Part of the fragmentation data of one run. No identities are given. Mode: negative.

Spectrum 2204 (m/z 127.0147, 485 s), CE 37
126.9050 (100)

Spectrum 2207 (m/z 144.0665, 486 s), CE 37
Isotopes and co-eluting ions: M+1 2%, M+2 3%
58.0296 (100), 102.0561 (87)

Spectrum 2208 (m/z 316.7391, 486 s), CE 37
112.9856 (100), 316.7395 (6), 180.9732 (5)

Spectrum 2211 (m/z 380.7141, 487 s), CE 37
126.9050 (100), 380.7148 (10)

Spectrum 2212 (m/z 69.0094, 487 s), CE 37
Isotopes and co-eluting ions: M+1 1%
69.0095 (100), 66.4071 (4), 56.1556 (4), 51.1357 (4), 61.8539 (4)

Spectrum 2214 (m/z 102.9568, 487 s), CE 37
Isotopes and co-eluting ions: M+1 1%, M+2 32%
59.0137 (100), 74.9617 (5), 75.0332 (4)

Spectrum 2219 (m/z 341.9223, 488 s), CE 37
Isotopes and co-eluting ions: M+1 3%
126.9050 (100)

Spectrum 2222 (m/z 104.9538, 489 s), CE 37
71.7289 (100), 95.0800 (30), 50.2081 (24), 91.8926 (23), 52.5366 (22), 62.0964 (21)

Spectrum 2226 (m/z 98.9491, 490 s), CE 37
98.9491 (100), 82.9542 (5), 71.2747 (1)

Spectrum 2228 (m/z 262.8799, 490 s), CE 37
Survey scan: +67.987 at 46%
126.9052 (100), 194.8929 (20), 59.4998 (4), 54.4909 (4), 225.8763 (3)

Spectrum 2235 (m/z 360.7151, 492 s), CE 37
360.7155 (100), 126.9051 (54), 169.1986 (3), 77.0758 (3), 217.9998 (3), 248.1385 (3), 261.2219 (3), 242.8198 (2), 97.8873 (2), 113.0725 (2)

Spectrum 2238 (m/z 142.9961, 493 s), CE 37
75.0088 (100), 70.9230 (33), 116.8982 (4)

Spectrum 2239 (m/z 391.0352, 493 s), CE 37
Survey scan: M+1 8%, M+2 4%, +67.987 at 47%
187.0724 (100), 255.0601 (29), 127.0515 (10), 270.0605 (5), 97.9901 (5), 119.9872 (5), 169.0786 (5), 145.0615 (5)

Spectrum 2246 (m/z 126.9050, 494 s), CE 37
126.9051 (100)

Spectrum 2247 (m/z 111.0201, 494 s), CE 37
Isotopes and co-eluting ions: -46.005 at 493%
111.0200 (100), 65.9217 (23), 58.9193 (22), 53.1687 (21), 103.2922 (20), 66.3073 (19)

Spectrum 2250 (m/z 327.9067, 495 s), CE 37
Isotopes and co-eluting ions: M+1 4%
126.9050 (100)

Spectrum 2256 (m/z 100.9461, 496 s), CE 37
100.9461 (100), 84.9511 (4), 57.0343 (1)

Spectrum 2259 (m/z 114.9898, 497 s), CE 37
73.0408 (100), 72.3591 (96), 86.1821 (50)

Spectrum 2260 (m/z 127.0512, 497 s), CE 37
126.9051 (100), 126.7565 (1), 127.0485 (1)

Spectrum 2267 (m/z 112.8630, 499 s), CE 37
70.8971 (100), 68.9958 (78), 84.9907 (29), 97.3897 (19), 50.6783 (17), 72.6050 (17), 60.2866 (15), 53.4559 (14)

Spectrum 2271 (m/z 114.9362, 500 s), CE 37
114.9365 (100), 73.0406 (4), 83.5520 (2)

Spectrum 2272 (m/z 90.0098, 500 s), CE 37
90.0098 (100), 67.6971 (23), 56.6370 (21), 70.2775 (21)

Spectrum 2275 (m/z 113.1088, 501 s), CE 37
68.9957 (100), 84.9907 (99), 73.9689 (15), 63.9382 (13)

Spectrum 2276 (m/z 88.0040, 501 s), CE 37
67.8502 (100), 70.9133 (82), 60.8998 (79), 52.8218 (70)

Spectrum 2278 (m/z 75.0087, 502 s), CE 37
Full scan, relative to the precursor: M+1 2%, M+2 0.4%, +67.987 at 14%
75.0087 (100), 72.9930 (7), 70.4957 (4), 70.5001 (4), 50.9638 (1)

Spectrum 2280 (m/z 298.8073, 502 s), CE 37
126.9055 (100), 226.3618 (25), 288.3320 (23), 237.5784 (22), 237.6047 (22), 78.0554 (20)

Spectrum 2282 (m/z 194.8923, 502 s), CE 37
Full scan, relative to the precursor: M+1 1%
126.9050 (100), 194.8925 (4)

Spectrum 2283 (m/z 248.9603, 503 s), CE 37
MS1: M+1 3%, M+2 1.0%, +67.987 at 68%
113.9890 (100), 112.9858 (83), 185.0145 (10), 63.0772 (7), 62.8936 (7), 155.9392 (7), 72.0464 (6), 113.0872 (6)

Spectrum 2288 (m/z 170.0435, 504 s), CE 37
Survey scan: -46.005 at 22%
102.0561 (100), 170.0471 (7), 62.0150 (4), 148.9919 (4), 88.9627 (4)

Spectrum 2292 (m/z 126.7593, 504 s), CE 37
126.9050 (100), 127.0513 (1)

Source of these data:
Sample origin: Mus musculus
Acquired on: Thermo Q Exactive Plus Orbitrap
This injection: material: primary hepatocytes; time: 60 min after glutamine; genotype: GLS2 knockout; treatment: 5 mM glutamine resupply after glutamine-free medium; chromatography: Other; HILICpak VT50 2D column (150 mm x 2.0 mm, 5 µm particle size, Shodex, Japan)
Data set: GLS2KO vs WT mouse hepatocytes
